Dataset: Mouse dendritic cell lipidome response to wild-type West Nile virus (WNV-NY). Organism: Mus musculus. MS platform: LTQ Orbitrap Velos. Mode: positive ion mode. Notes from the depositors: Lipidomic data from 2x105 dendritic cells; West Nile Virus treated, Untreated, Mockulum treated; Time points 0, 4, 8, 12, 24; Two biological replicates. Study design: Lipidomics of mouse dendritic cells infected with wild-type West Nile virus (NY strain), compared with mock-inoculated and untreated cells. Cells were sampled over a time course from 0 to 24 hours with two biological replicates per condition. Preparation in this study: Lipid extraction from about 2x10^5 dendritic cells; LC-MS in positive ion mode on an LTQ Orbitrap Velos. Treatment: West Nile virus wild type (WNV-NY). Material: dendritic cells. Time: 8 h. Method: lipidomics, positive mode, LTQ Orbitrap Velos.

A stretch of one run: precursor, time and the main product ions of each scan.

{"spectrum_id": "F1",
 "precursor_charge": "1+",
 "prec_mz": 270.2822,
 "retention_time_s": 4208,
 "peakList": [[71.0815, 6], [138.0910, 3], [158.1287, 100], [170.1386, 3], [194.1046, 3], [195.0837, 3], [210.2318, 5], [214.1494, 3], [224.1584, 3], [228.2834, 3], [234.2471, 4], [242.0629, 2], [252.1227, 39], [253.1805, 19]]}

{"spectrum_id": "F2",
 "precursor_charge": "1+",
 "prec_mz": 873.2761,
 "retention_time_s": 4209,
 "peakList": [[309.2974, 40], [310.2765, 16], [573.5963, 21], [575.5969, 26], [594.3276, 28], [682.6265, 14], [721.6394, 15], [812.0757, 21], [813.0087, 21], [837.2759, 13], [837.9525, 18], [854.8066, 100], [855.7910, 96], [856.6748, 37]]}

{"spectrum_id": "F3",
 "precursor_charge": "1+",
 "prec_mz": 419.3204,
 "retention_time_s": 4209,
 "peakList": [[137.1334, 9], [149.0248, 100], [149.1359, 8], [159.8339, 8], [161.9137, 8], [225.2208, 7], [242.0972, 8], [254.1097, 8], [287.8182, 8], [339.8087, 8], [401.7388, 8], [406.9223, 8]]}

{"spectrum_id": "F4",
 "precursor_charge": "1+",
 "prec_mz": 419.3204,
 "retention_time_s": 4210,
 "peakList": [[107.1014, 7], [127.1216, 71], [141.1816, 11], [149.0173, 28], [167.0880, 8], [261.1965, 16], [275.1469, 100], [279.2853, 8], [289.2788, 20], [293.2550, 27], [307.3493, 5], [377.3718, 6], [401.4910, 26], [402.3779, 9]]}

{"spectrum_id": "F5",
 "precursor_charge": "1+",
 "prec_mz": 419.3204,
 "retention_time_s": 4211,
 "peakList": [[107.1358, 6], [113.0666, 16], [127.1187, 93], [141.1031, 13], [148.9793, 32], [167.0723, 10], [251.2084, 7], [261.1868, 14], [275.0796, 100], [289.3102, 11], [293.1866, 35], [363.3576, 6], [401.3975, 49], [402.4175, 12]]}

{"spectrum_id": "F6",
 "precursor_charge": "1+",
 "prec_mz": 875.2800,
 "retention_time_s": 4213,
 "peakList": [[551.5406, 13], [575.6581, 10], [577.6140, 15], [601.5558, 19], [750.7170, 15], [808.5519, 13], [822.4882, 30], [823.4661, 10], [824.5527, 56], [838.8268, 11], [840.5203, 100], [857.2405, 41], [858.1117, 19], [858.8031, 15]]}

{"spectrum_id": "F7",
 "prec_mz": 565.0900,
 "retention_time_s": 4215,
 "peakList": [[271.1040, 12], [281.2361, 36], [282.2984, 14], [294.2672, 10], [299.2911, 26], [309.3294, 40], [310.3127, 11], [327.3495, 21], [371.0327, 100], [509.2514, 62], [515.5864, 18], [546.4829, 35], [547.5330, 97], [548.3621, 21]]}

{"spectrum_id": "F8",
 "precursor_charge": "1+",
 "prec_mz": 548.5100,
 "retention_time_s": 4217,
 "peakList": [[249.1949, 9], [282.3124, 41], [284.2861, 28], [295.0389, 8], [296.1776, 8], [312.2658, 12], [436.4943, 8], [474.4735, 11], [475.4946, 70], [491.0680, 6], [498.5647, 40], [512.7647, 7], [530.5765, 100], [531.5805, 79]]}

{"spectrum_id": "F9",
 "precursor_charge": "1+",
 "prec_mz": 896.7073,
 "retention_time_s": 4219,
 "peakList": [[283.7793, 7], [599.5834, 36], [601.4164, 10], [628.5496, 7], [710.2882, 7], [724.9691, 10], [756.4351, 7], [810.7428, 11], [811.8928, 7], [821.8434, 8], [822.9896, 9], [837.4641, 13], [878.9561, 83], [879.8942, 100]]}

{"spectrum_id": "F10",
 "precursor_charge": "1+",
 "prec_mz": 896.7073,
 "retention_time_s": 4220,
 "peakList": [[446.1606, 15], [599.7679, 25], [643.3312, 9], [669.8752, 7], [785.6406, 6], [806.7865, 6], [811.9005, 6], [836.7078, 13], [840.0215, 12], [852.8558, 6], [860.9702, 12], [864.7544, 7], [878.8782, 70], [879.8655, 100]]}

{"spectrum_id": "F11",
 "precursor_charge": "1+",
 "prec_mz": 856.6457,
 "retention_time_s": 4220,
 "peakList": [[92.9833, 34], [142.0421, 38], [451.4856, 41], [773.5532, 100], [823.1387, 46], [849.9686, 38]]}

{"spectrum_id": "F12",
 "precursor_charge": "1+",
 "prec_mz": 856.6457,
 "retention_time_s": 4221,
 "peakList": [[566.6953, 3], [662.3135, 3], [670.8901, 2], [761.6646, 11], [768.2880, 4], [791.6598, 100], [792.9392, 4], [795.1044, 3], [796.8120, 8], [814.7507, 3], [821.5730, 48], [837.8202, 11], [838.8110, 32], [839.7506, 12]]}

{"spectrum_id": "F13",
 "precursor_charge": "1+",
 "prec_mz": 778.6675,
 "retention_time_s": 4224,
 "peakList": [[507.5859, 2], [713.6696, 2], [720.7917, 1], [731.6526, 5], [743.6278, 100], [744.4680, 4], [760.7632, 11], [761.7264, 18], [762.8461, 2]]}

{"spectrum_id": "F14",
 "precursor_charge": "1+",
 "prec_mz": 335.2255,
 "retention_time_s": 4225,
 "peakList": [[149.0347, 25], [195.0838, 18], [209.1767, 12], [223.0951, 24], [229.1560, 8], [237.2642, 12], [242.0209, 9], [261.2188, 11], [271.1077, 8], [275.1267, 20], [277.1993, 14], [299.3000, 10], [317.2247, 100], [318.1516, 29]]}

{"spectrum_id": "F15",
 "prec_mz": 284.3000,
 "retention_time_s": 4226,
 "peakList": [[133.1278, 5], [134.1277, 5], [142.1286, 8], [158.1060, 71], [177.9526, 4], [186.9747, 4], [223.1478, 13], [226.2107, 5], [239.1420, 7], [248.2621, 6], [249.2980, 38], [256.2592, 100], [266.2119, 45], [267.2456, 98]]}

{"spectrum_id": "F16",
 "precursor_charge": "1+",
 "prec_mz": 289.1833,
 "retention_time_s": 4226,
 "peakList": [[98.9853, 16], [106.0875, 23], [116.9104, 14], [125.0012, 19], [144.9409, 10], [160.9781, 19], [162.9748, 30], [172.9733, 100], [174.9161, 97], [224.9674, 25], [226.9636, 12], [229.0366, 25], [271.1693, 7], [271.2072, 10]]}

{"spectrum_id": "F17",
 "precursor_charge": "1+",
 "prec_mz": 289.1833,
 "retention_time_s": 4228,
 "peakList": [[123.1507, 7], [155.0554, 5], [161.1124, 4], [171.2022, 6], [203.1394, 6], [205.2038, 5], [225.1069, 9], [227.9444, 11], [229.0839, 23], [230.0837, 11], [243.2253, 15], [261.2301, 6], [271.2634, 100], [272.2899, 14]]}

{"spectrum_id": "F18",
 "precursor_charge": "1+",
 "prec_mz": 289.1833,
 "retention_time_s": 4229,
 "peakList": [[106.0713, 17], [121.1259, 8], [163.1507, 17], [227.0616, 8], [229.1188, 53], [230.0620, 8], [231.1297, 9], [232.1772, 8], [243.2157, 10], [247.2676, 8], [253.1417, 8], [262.1113, 8], [271.3025, 100], [272.1197, 22]]}

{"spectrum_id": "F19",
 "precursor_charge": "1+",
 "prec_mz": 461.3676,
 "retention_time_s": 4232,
 "peakList": [[99.0920, 43], [113.1380, 6], [141.0988, 68], [149.0364, 6], [155.1733, 60], [167.1850, 5], [288.2607, 8], [289.1721, 98], [303.1569, 100], [305.8744, 3], [307.1838, 37], [321.1582, 40], [425.3737, 3], [444.4140, 4]]}

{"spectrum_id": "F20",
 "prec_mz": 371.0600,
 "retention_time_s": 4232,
 "peakList": [[116.9693, 13], [118.9850, 2], [159.0167, 3], [161.0324, 2], [192.8998, 2], [195.0383, 100], [237.0857, 1], [252.9577, 2], [268.9528, 8], [295.0052, 2], [311.0002, 11], [329.0109, 14], [353.0477, 4], [371.0585, 7]]}

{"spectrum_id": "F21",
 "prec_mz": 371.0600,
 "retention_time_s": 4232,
 "peakList": [[129.0833, 2], [147.0371, 1], [195.0194, 18], [203.0801, 2], [237.1132, 2], [241.1875, 2], [259.1453, 6], [268.9441, 3], [286.9695, 2], [295.0145, 9], [311.0022, 8], [329.0335, 100], [353.0359, 14], [355.0884, 18]]}

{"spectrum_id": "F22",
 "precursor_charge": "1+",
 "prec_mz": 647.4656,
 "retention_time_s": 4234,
 "peakList": [[329.2400, 3], [347.2027, 8], [385.2865, 12], [386.3570, 2], [441.3527, 100], [442.3087, 16], [479.4368, 2], [535.4678, 3], [589.5678, 3], [591.4886, 34], [592.4912, 9], [628.7681, 3], [629.6407, 8], [630.6476, 4]]}

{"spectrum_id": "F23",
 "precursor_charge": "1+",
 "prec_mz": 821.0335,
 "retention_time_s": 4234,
 "peakList": [[184.0752, 5], [283.2646, 3], [334.9219, 13], [352.9316, 6], [353.0474, 18], [366.8871, 14], [374.8606, 5], [450.9831, 100], [521.4642, 3], [540.8928, 23], [549.4894, 7], [558.9027, 5], [584.9581, 5], [627.0040, 9]]}

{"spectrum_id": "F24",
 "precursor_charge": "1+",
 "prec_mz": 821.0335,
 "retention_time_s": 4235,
 "peakList": [[317.0181, 4], [521.4916, 6], [535.6195, 3], [547.4823, 4], [549.5553, 22], [550.5901, 3], [569.2452, 10], [575.6560, 3], [609.2200, 4], [627.0435, 100], [627.8389, 4], [762.8745, 4], [802.8210, 7], [803.7449, 13]]}

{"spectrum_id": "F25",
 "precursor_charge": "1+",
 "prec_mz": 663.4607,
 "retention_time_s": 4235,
 "peakList": [[95.0866, 3], [109.1026, 1], [217.0201, 14], [264.2717, 2], [268.9520, 2], [278.2872, 1], [309.2834, 1], [383.1447, 7], [439.2075, 39], [468.9546, 1], [469.3346, 5], [495.2712, 100], [551.3334, 22], [607.3958, 2]]}

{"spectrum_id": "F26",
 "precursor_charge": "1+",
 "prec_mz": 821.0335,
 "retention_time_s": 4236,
 "peakList": [[521.4691, 4], [535.4303, 3], [547.5566, 9], [549.4994, 24], [550.4375, 3], [569.2199, 9], [575.5850, 3], [587.2083, 4], [625.9906, 3], [626.9960, 100], [628.0409, 3], [637.3103, 3], [802.8754, 6], [803.7772, 10]]}

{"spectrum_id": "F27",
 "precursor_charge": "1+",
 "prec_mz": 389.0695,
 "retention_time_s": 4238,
 "peakList": [[137.0555, 6], [149.0843, 5], [221.1229, 6], [261.9154, 6], [263.2215, 6], [277.3248, 6], [283.2480, 6], [305.2310, 5], [328.2567, 4], [347.0424, 4], [352.2092, 4], [353.1961, 6], [371.0782, 100], [372.2159, 52]]}

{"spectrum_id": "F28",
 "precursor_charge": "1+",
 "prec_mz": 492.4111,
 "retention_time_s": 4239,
 "peakList": [[141.1285, 63], [149.0253, 100], [176.0359, 50], [470.2472, 57]]}

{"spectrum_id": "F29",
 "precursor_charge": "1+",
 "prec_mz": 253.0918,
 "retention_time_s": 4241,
 "peakList": [[59.0846, 35], [151.0952, 12], [169.0175, 6], [175.0808, 17], [177.0656, 26], [192.9930, 96], [193.7786, 13], [195.0229, 83], [197.2527, 14], [207.2590, 6], [211.0349, 85], [225.2375, 12], [235.2088, 100], [236.2581, 7]]}

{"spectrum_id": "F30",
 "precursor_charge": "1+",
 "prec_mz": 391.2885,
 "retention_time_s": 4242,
 "peakList": [[71.0980, 13], [141.0999, 4], [148.9504, 73], [167.0101, 22], [195.1519, 5], [233.1113, 6], [251.0924, 5], [261.0936, 17], [275.1718, 3], [279.1037, 100], [279.8619, 3], [331.3326, 3], [373.3722, 16], [374.1320, 6]]}

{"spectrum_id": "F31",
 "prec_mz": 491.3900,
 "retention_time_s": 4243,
 "peakList": [[179.0249, 6], [195.0974, 12], [241.1159, 7], [295.2496, 7], [379.3505, 7], [395.1773, 11], [431.4726, 14], [435.4822, 6], [445.8640, 12], [449.6616, 8], [453.1269, 19], [455.0263, 47], [473.4811, 100], [474.4572, 39]]}

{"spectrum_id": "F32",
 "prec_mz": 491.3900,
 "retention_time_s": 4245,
 "peakList": [[179.1172, 8], [195.0495, 15], [239.2787, 9], [263.2916, 7], [283.3127, 6], [289.1995, 6], [379.3405, 8], [441.4512, 11], [445.4836, 9], [453.0295, 29], [455.0893, 61], [472.8340, 26], [473.5686, 100], [474.4318, 31]]}

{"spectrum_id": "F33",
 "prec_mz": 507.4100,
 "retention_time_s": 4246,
 "peakList": [[224.9776, 8], [237.2253, 11], [253.0261, 9], [255.2556, 22], [265.2586, 8], [269.2650, 7], [433.5276, 22], [447.4458, 7], [448.3639, 17], [450.0131, 10], [453.4651, 100], [462.4679, 39], [489.4662, 36], [490.3668, 16]]}

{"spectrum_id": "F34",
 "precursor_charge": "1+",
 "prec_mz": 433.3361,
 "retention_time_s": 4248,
 "peakList": [[98.9853, 35], [149.0249, 100], [167.0349, 4], [208.9547, 4], [210.9513, 7], [282.2788, 4], [313.9886, 3], [331.0012, 3], [370.6611, 3]]}

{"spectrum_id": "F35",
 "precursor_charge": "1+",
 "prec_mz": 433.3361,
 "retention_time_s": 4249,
 "peakList": [[99.0276, 21], [127.0435, 58], [141.0890, 84], [149.0351, 25], [274.0441, 6], [275.2304, 89], [289.1402, 100], [293.1639, 33], [307.2231, 27], [321.0053, 32], [322.9230, 22], [377.2169, 4], [415.4627, 14], [416.3519, 13]]}

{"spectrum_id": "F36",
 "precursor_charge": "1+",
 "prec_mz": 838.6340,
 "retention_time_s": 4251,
 "peakList": [[184.0754, 2], [268.9803, 1], [297.0123, 4], [299.0286, 5], [509.2274, 2], [521.2651, 21], [527.2435, 2], [537.2590, 1], [549.2979, 7], [565.5267, 2], [761.5131, 39], [773.5499, 100], [779.5230, 5], [803.6039, 1]]}

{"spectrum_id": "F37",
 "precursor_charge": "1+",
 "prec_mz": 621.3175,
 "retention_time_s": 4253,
 "peakList": [[159.0822, 4], [213.1662, 4], [215.1455, 10], [223.0544, 10], [271.2088, 21], [279.1174, 17], [335.1807, 15], [377.0952, 3], [427.0679, 8], [433.1588, 24], [453.1277, 13], [509.1906, 29], [565.2563, 4], [621.3169, 100]]}

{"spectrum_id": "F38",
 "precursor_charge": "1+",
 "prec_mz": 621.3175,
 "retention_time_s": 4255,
 "peakList": [[215.1808, 3], [241.2156, 9], [243.2474, 2], [271.1914, 12], [279.1316, 4], [335.1518, 17], [377.1609, 2], [427.0973, 5], [433.2081, 10], [453.1772, 5], [509.2318, 39], [565.2902, 100], [602.7498, 2], [603.5664, 4]]}

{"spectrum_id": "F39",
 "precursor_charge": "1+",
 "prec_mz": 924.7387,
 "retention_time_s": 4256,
 "peakList": [[311.2695, 12], [503.4951, 15], [539.5499, 9], [626.4423, 13], [693.5840, 9], [712.9277, 12], [742.2799, 18], [837.0548, 9], [854.3357, 11], [864.7588, 23], [865.9386, 11], [894.7786, 16], [906.9673, 100], [907.7888, 19]]}

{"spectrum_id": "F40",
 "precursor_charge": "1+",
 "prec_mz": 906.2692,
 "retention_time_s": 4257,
 "peakList": [[207.1359, 2], [267.0256, 2], [281.1220, 10], [325.0355, 3], [341.1148, 21], [355.1529, 52], [415.1222, 2], [429.1077, 100], [429.9624, 2], [503.2387, 4], [577.4314, 2], [654.3740, 3], [888.0404, 4], [889.1239, 10]]}

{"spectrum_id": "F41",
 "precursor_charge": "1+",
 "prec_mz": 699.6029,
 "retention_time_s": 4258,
 "peakList": [[269.2721, 3], [295.1270, 2], [357.2617, 41], [375.2917, 13], [383.1780, 2], [429.3062, 100], [447.3425, 4], [584.5055, 2], [623.5099, 2], [639.6686, 2], [641.6050, 2], [663.8068, 3], [681.5666, 64], [682.6797, 2]]}

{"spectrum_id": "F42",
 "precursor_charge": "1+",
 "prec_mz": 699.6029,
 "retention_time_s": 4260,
 "peakList": [[269.3287, 6], [357.2840, 41], [375.3452, 12], [413.3495, 3], [419.2192, 2], [429.2952, 100], [447.3283, 4], [552.5421, 3], [584.4305, 2], [611.2971, 2], [641.6941, 2], [680.3893, 2], [681.6597, 63], [682.5242, 5]]}

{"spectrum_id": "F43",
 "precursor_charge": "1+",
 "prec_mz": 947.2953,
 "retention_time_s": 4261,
 "peakList": [[402.4341, 16], [652.6050, 15], [704.1068, 17], [713.3336, 15], [811.6140, 19], [863.6228, 16], [887.2527, 54], [898.8687, 23], [905.4806, 21], [914.7279, 15], [917.7048, 17], [919.0667, 21], [929.2161, 100], [929.9280, 51]]}

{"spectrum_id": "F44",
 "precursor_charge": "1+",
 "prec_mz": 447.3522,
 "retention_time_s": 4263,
 "peakList": [[99.0912, 18], [141.1292, 76], [149.0288, 9], [167.0269, 2], [287.1558, 2], [289.1445, 100], [290.0529, 2], [307.2280, 40]]}

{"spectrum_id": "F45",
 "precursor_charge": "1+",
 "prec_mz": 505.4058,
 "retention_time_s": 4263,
 "peakList": [[96.8669, 34], [104.1340, 42], [108.0454, 100], [220.7583, 45], [252.8551, 44], [292.3458, 47], [328.9302, 47], [353.1173, 45], [425.2847, 46], [435.3755, 44]]}

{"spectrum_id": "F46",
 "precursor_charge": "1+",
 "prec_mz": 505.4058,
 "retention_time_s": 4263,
 "peakList": [[161.1590, 9], [169.1438, 8], [199.1752, 12], [228.1698, 10], [261.2549, 14], [283.3000, 15], [311.1788, 10], [319.0762, 16], [337.4115, 9], [443.8385, 8], [447.2414, 10], [463.5321, 12], [487.4489, 100], [488.3428, 64]]}

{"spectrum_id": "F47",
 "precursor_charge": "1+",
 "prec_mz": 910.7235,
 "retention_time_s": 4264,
 "peakList": [[297.2617, 13], [517.1277, 15], [657.2716, 12], [658.3441, 37], [687.3788, 19], [817.9861, 21], [831.5786, 52], [847.7795, 18], [863.7104, 22], [875.0891, 32], [877.7605, 12], [882.8019, 15], [892.9342, 100], [893.7942, 27]]}

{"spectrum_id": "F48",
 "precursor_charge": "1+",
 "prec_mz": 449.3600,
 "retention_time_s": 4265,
 "peakList": [[141.1080, 79], [142.1023, 67], [143.0557, 20], [148.9900, 7], [150.1301, 5], [289.2012, 44], [290.2169, 100], [291.2025, 99], [307.2374, 11], [308.2183, 49], [309.2178, 47], [391.4306, 4], [431.2979, 36], [432.2971, 10]]}

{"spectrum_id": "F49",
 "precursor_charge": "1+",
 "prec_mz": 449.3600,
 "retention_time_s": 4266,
 "peakList": [[85.0632, 48], [99.0463, 29], [141.0720, 97], [142.0898, 83], [143.1161, 18], [149.0602, 11], [289.1976, 36], [290.1962, 100], [291.1666, 100], [308.1951, 36], [309.1779, 56], [430.7146, 5], [431.5202, 27], [432.4613, 6]]}

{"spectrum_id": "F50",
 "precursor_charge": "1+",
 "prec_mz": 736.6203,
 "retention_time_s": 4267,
 "peakList": [[465.4742, 4], [479.5124, 2], [493.4496, 3], [519.3161, 1], [622.4895, 1], [624.6011, 2], [646.7478, 2], [676.5822, 1], [678.9875, 2], [701.5938, 100], [703.4771, 1], [718.7003, 24], [719.5718, 49], [720.3069, 3]]}

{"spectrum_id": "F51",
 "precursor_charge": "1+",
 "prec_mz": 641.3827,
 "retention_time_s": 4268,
 "peakList": [[97.1034, 12], [123.1178, 13], [153.0046, 52], [168.9996, 27], [171.0155, 100], [187.0096, 11], [195.0348, 12], [283.2662, 97], [284.2692, 32], [311.3012, 16], [400.6956, 11], [407.3064, 37], [409.3908, 11], [499.0518, 12]]}

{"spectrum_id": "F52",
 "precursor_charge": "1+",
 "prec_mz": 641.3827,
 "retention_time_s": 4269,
 "peakList": [[195.0821, 52], [283.3195, 48], [312.3087, 9], [389.3154, 100], [407.4572, 21], [581.6243, 9], [583.7394, 16], [585.6075, 7], [590.6716, 8], [591.6780, 15], [604.8241, 14], [622.7466, 48], [623.7173, 72], [624.5697, 39]]}

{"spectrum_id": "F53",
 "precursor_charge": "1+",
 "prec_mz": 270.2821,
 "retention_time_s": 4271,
 "peakList": [[123.0237, 3], [126.0362, 10], [158.1271, 100], [159.1158, 8], [161.0381, 3], [167.1067, 3], [186.2153, 3], [193.1002, 3], [195.1695, 4], [209.9798, 10], [224.2600, 5], [242.2553, 6], [252.2018, 53], [253.1924, 18]]}

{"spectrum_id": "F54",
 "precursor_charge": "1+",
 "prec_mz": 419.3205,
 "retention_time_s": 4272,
 "peakList": [[85.0825, 26], [113.0648, 11], [127.1231, 64], [141.1779, 14], [149.0295, 20], [167.1099, 8], [261.2197, 15], [275.0834, 100], [279.1747, 6], [289.1899, 16], [293.1949, 20], [307.2535, 7], [401.3826, 23], [402.4808, 11]]}

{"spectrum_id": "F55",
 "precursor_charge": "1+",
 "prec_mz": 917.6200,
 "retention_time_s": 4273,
 "peakList": [[309.3098, 10], [651.5758, 12], [750.5989, 14], [821.8724, 12], [822.6135, 37], [834.6012, 17], [840.5708, 10], [851.6816, 10], [852.5394, 100], [864.5537, 41], [882.4840, 98], [883.1659, 7], [899.6581, 24], [900.7612, 12]]}

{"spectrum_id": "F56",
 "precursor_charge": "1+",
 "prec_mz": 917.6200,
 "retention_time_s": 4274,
 "peakList": [[633.6575, 5], [635.7332, 7], [750.5261, 7], [822.5365, 30], [834.4998, 7], [839.5883, 5], [840.6689, 8], [852.4833, 100], [853.2528, 6], [857.5481, 5], [864.5668, 40], [882.6064, 67], [899.1339, 8], [900.0382, 10]]}

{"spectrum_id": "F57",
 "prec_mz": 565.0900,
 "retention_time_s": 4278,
 "peakList": [[279.1875, 7], [281.2591, 19], [299.3533, 14], [309.3354, 26], [327.3463, 12], [371.0830, 100], [504.4897, 6], [505.4980, 6], [509.3617, 59], [514.6740, 10], [515.6733, 23], [546.6290, 36], [547.6311, 80], [548.4086, 16]]}

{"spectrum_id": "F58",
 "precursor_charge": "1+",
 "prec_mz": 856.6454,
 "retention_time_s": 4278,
 "peakList": [[113.8694, 37], [127.9483, 31], [214.0797, 39], [277.8103, 34], [308.0126, 36], [455.6902, 32], [526.8586, 34], [599.4386, 30], [627.5405, 36], [666.2565, 35], [761.5024, 56], [773.5536, 100], [838.8442, 38], [856.6484, 99]]}

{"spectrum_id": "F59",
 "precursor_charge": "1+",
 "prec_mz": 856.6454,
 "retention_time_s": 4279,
 "peakList": [[599.5782, 2], [761.6021, 11], [791.6238, 100], [792.6788, 2], [793.6019, 1], [798.6772, 1], [815.1022, 2], [821.6224, 44], [822.8639, 2], [825.6123, 1], [827.8848, 1], [838.0990, 11], [838.9373, 16], [839.8518, 5]]}

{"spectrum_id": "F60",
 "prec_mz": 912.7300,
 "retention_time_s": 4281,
 "peakList": [[447.0948, 12], [489.8090, 12], [504.1113, 10], [701.9664, 16], [728.4075, 11], [786.4237, 15], [800.3624, 15], [825.0327, 16], [852.6481, 18], [854.9966, 20], [865.6481, 12], [877.5507, 11], [894.8719, 100], [895.7168, 20]]}

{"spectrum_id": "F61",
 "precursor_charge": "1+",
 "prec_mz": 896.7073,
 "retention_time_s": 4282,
 "peakList": [[408.9662, 5], [514.6801, 5], [534.5824, 7], [597.6313, 13], [599.6304, 29], [724.8755, 5], [728.1385, 6], [734.8934, 5], [782.5997, 4], [806.8789, 9], [833.9073, 4], [834.9902, 4], [878.9028, 45], [879.9860, 100]]}

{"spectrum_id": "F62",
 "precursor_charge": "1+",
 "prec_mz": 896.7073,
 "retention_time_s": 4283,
 "peakList": [[555.2982, 9], [597.6866, 29], [599.6099, 45], [771.6537, 8], [783.0598, 8], [798.9099, 8], [816.7533, 7], [834.8517, 13], [850.7935, 7], [855.1387, 9], [869.1277, 7], [878.8557, 99], [879.8485, 100], [887.8993, 12]]}

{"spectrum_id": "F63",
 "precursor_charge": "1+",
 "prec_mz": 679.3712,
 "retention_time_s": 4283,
 "peakList": [[95.0864, 100], [118.9319, 48], [133.1710, 56], [171.2130, 55], [184.0757, 93], [292.2400, 67], [312.3200, 65], [422.6872, 61], [524.5341, 53], [535.9117, 57], [537.0418, 56], [605.3745, 68]]}

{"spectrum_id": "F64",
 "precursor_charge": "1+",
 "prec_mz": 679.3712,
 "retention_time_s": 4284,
 "peakList": [[217.1793, 5], [264.2447, 5], [520.3604, 5], [575.4484, 6], [583.7577, 5], [591.6841, 8], [595.6655, 5], [601.6907, 5], [618.4631, 11], [619.4315, 18], [623.3871, 25], [661.0007, 40], [661.6978, 100], [662.5974, 47]]}

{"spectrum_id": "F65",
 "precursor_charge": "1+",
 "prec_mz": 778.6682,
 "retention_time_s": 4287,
 "peakList": [[507.5509, 2], [731.6974, 5], [743.0189, 12], [743.6761, 100], [744.6577, 2], [760.6805, 10], [761.6182, 16], [762.4456, 1]]}

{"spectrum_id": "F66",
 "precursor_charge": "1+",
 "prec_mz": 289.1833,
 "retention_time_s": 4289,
 "peakList": [[98.9854, 22], [106.0875, 28], [116.9101, 20], [121.0300, 17], [125.0012, 25], [160.9782, 10], [162.9755, 14], [172.9736, 91], [174.9162, 100], [177.0687, 9], [224.9679, 22], [226.9639, 11], [229.0367, 18], [271.2070, 9]]}

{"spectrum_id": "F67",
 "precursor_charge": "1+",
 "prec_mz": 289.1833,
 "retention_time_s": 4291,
 "peakList": [[123.1459, 5], [167.1599, 6], [173.1319, 5], [187.1422, 9], [205.2360, 5], [219.2322, 9], [227.1998, 7], [229.0562, 36], [230.0883, 14], [253.1845, 7], [260.1684, 6], [261.2491, 5], [271.3014, 100], [272.1523, 16]]}

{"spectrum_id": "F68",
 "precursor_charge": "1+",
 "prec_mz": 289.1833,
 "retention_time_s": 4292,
 "peakList": [[107.1239, 15], [165.2001, 8], [225.0483, 13], [228.2401, 7], [229.1786, 49], [230.0909, 29], [231.2549, 7], [243.2037, 18], [247.2334, 27], [253.1441, 23], [261.1673, 21], [262.2965, 17], [271.1794, 100], [272.0662, 10]]}

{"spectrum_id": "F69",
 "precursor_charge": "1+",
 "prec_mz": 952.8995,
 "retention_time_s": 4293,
 "peakList": [[283.2062, 12], [309.3444, 11], [621.4005, 19], [686.6980, 14], [700.3129, 27], [808.9639, 15], [840.0015, 12], [845.5656, 76], [864.7928, 23], [875.5044, 35], [895.8402, 15], [905.7239, 18], [934.8191, 100], [935.9596, 33]]}

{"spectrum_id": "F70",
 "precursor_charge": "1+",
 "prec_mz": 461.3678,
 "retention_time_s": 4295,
 "peakList": [[85.0693, 31], [141.1121, 68], [148.9933, 9], [155.1383, 53], [167.1105, 4], [209.0272, 2], [277.2039, 2], [289.0659, 100], [303.1446, 76], [307.1462, 55], [321.1639, 41], [401.4131, 3], [443.4489, 8], [444.3625, 9]]}

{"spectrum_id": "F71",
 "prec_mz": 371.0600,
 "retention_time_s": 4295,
 "peakList": [[116.9693, 13], [118.9849, 2], [159.0167, 3], [161.0323, 2], [192.8998, 2], [195.0383, 100], [237.0857, 1], [252.9578, 1], [268.9528, 8], [295.0051, 2], [311.0002, 11], [329.0109, 14], [353.0477, 4], [371.0586, 7]]}

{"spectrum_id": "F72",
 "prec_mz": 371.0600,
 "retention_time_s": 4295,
 "peakList": [[129.0405, 4], [146.9921, 3], [161.0316, 2], [195.0003, 17], [237.1341, 2], [241.0931, 3], [259.1837, 9], [268.9074, 4], [287.0058, 2], [294.9906, 9], [310.9610, 9], [329.0225, 100], [353.0378, 17], [355.1089, 24]]}

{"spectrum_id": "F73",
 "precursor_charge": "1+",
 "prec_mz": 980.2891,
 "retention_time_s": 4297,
 "peakList": [[265.0269, 5], [280.9896, 64], [324.8964, 6], [341.0966, 26], [355.1100, 46], [369.2577, 5], [415.1426, 5], [429.1196, 100], [503.1611, 74], [504.1502, 7], [723.6506, 7], [920.1128, 6], [961.9484, 18], [963.1705, 19]]}

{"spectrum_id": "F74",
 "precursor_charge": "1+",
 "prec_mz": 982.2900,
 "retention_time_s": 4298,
 "peakList": [[281.1089, 82], [282.0929, 34], [283.0647, 25], [341.0330, 30], [355.0482, 48], [357.1231, 27], [429.1395, 100], [430.1370, 35], [431.0556, 73], [503.1404, 34], [504.2144, 41], [505.1566, 59], [964.0371, 47], [964.9340, 81]]}

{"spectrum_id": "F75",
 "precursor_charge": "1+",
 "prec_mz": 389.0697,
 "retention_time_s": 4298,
 "peakList": [[91.0559, 57], [95.0865, 100], [108.1336, 49], [109.1027, 90], [120.8339, 43], [122.0972, 68], [123.1171, 73], [149.0253, 93], [153.0048, 62], [170.8811, 45], [184.1303, 47], [284.8037, 42]]}

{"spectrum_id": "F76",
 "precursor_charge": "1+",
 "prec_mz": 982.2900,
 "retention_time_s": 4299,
 "peakList": [[281.0543, 74], [282.0144, 58], [283.1212, 25], [341.1325, 35], [355.1244, 33], [356.2176, 24], [429.1801, 85], [430.1158, 52], [431.1438, 56], [503.1506, 47], [504.1343, 30], [505.1150, 49], [963.9465, 48], [964.9191, 100]]}

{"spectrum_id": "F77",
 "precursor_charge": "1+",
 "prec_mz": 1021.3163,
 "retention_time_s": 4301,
 "peakList": [[533.5006, 15], [663.7238, 100], [769.5287, 20], [903.7251, 17], [907.1073, 14], [908.0571, 16], [915.7960, 15], [934.0453, 23], [958.0479, 18], [961.7893, 42], [985.9716, 16], [1002.9312, 18], [1003.8870, 79], [1005.0768, 17]]}

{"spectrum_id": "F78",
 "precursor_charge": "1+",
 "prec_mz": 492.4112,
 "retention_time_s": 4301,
 "peakList": [[95.0839, 52], [109.1015, 57], [116.9696, 64], [135.1170, 54], [149.0252, 100], [184.8223, 46], [195.0356, 91], [263.7818, 54], [315.9334, 52], [456.8963, 55], [471.8137, 54]]}

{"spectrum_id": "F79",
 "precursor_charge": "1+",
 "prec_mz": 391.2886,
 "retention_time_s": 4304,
 "peakList": [[148.9709, 61], [166.9756, 26], [195.1336, 5], [233.1395, 6], [247.1977, 2], [251.1009, 3], [261.0353, 19], [275.2349, 2], [279.1057, 100], [307.2892, 2], [355.3024, 2], [372.6673, 2], [373.4065, 9], [374.2194, 5]]}

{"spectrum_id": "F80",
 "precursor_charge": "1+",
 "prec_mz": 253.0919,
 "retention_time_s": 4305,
 "peakList": [[99.0589, 4], [133.1119, 5], [147.1305, 13], [151.0971, 13], [169.1120, 7], [175.0565, 15], [177.1326, 11], [192.9506, 85], [194.2164, 5], [195.0256, 48], [207.2167, 12], [211.0091, 100], [235.1508, 100], [236.1711, 8]]}

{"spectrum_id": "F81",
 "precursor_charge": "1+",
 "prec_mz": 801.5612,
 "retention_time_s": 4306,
 "peakList": [[203.1049, 4], [219.1536, 64], [548.4895, 9], [549.3461, 22], [640.5395, 3], [728.6658, 4], [741.8292, 4], [743.8977, 4], [756.0438, 4], [765.1223, 3], [765.9836, 8], [782.9147, 13], [783.8993, 100], [784.6328, 26]]}

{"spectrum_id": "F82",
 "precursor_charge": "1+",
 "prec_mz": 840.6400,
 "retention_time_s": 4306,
 "peakList": [[184.0755, 5], [268.9817, 6], [269.9807, 6], [270.9780, 5], [299.0058, 4], [300.0305, 3], [301.0262, 4], [521.2657, 4], [522.2679, 14], [523.2645, 31], [551.2947, 6], [763.5135, 19], [774.5496, 6], [775.5505, 100]]}

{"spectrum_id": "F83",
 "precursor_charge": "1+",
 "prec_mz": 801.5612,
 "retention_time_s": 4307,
 "peakList": [[203.1537, 8], [219.0875, 100], [295.9720, 6], [545.5284, 5], [548.7556, 8], [549.4290, 23], [607.5208, 5], [728.4703, 9], [741.7520, 7], [765.6230, 15], [768.5424, 8], [782.7574, 21], [783.8268, 93], [784.5817, 30]]}

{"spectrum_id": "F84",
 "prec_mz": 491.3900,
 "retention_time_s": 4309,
 "peakList": [[195.0069, 11], [237.1440, 7], [249.2638, 7], [255.2567, 7], [269.3149, 8], [281.2756, 14], [361.1906, 7], [379.2606, 10], [431.1281, 21], [452.9439, 11], [455.2128, 26], [456.2024, 7], [473.4836, 100], [474.4372, 21]]}

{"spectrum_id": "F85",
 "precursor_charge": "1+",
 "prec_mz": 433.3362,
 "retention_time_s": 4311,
 "peakList": [[95.0867, 3], [98.9853, 91], [109.8446, 3], [110.9523, 2], [149.0249, 100], [167.0347, 3], [195.1064, 2], [208.9555, 12], [210.9526, 13], [217.9782, 3], [254.1665, 3], [332.1966, 3], [386.0053, 2]]}

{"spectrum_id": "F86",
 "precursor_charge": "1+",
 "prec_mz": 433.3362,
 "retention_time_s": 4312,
 "peakList": [[85.1138, 45], [99.0769, 22], [127.0867, 66], [141.1144, 70], [149.0056, 22], [208.9120, 8], [275.0786, 78], [289.1504, 100], [293.1541, 34], [307.1823, 32], [320.9416, 44], [322.8938, 38], [415.4614, 13], [416.4008, 15]]}

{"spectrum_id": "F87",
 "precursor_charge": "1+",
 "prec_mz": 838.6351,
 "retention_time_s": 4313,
 "peakList": [[256.9448, 3], [268.9816, 17], [274.9564, 3], [286.9922, 3], [297.0134, 9], [299.0289, 10], [323.0291, 3], [509.2292, 5], [521.2660, 48], [527.2394, 4], [539.2772, 3], [549.2990, 8], [761.5140, 21], [773.5511, 100]]}

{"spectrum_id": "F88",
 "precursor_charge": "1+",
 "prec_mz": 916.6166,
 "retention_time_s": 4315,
 "peakList": [[309.2975, 12], [660.7856, 5], [749.6646, 8], [821.5115, 48], [833.6443, 9], [839.5059, 6], [851.5737, 83], [856.7239, 7], [863.6541, 22], [872.0708, 7], [881.5541, 100], [897.5476, 6], [898.7782, 12], [899.7544, 13]]}

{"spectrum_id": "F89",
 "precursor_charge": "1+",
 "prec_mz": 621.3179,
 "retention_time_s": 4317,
 "peakList": [[215.1886, 4], [241.1582, 8], [243.1580, 3], [271.1934, 17], [279.0958, 5], [335.1759, 19], [427.1057, 8], [433.1646, 11], [453.1568, 5], [509.2187, 44], [565.2567, 100], [565.9086, 4], [602.7064, 3], [603.7051, 5]]}

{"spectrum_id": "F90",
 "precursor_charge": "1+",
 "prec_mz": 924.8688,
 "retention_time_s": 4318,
 "peakList": [[254.1217, 8], [473.5309, 9], [672.4661, 24], [695.7991, 9], [812.3741, 10], [836.9005, 12], [862.9719, 11], [865.4098, 8], [879.0404, 14], [889.9982, 10], [895.7374, 8], [906.9957, 100], [907.8763, 19], [923.3019, 7]]}

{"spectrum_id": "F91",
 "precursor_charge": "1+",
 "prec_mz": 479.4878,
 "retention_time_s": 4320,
 "peakList": [[135.0934, 5], [149.0835, 4], [185.2331, 4], [191.1845, 11], [209.1684, 21], [219.1765, 27], [227.1680, 38], [237.2295, 59], [241.2888, 8], [255.2454, 100], [265.2336, 6], [269.2920, 4], [283.2771, 7], [461.4792, 7]]}
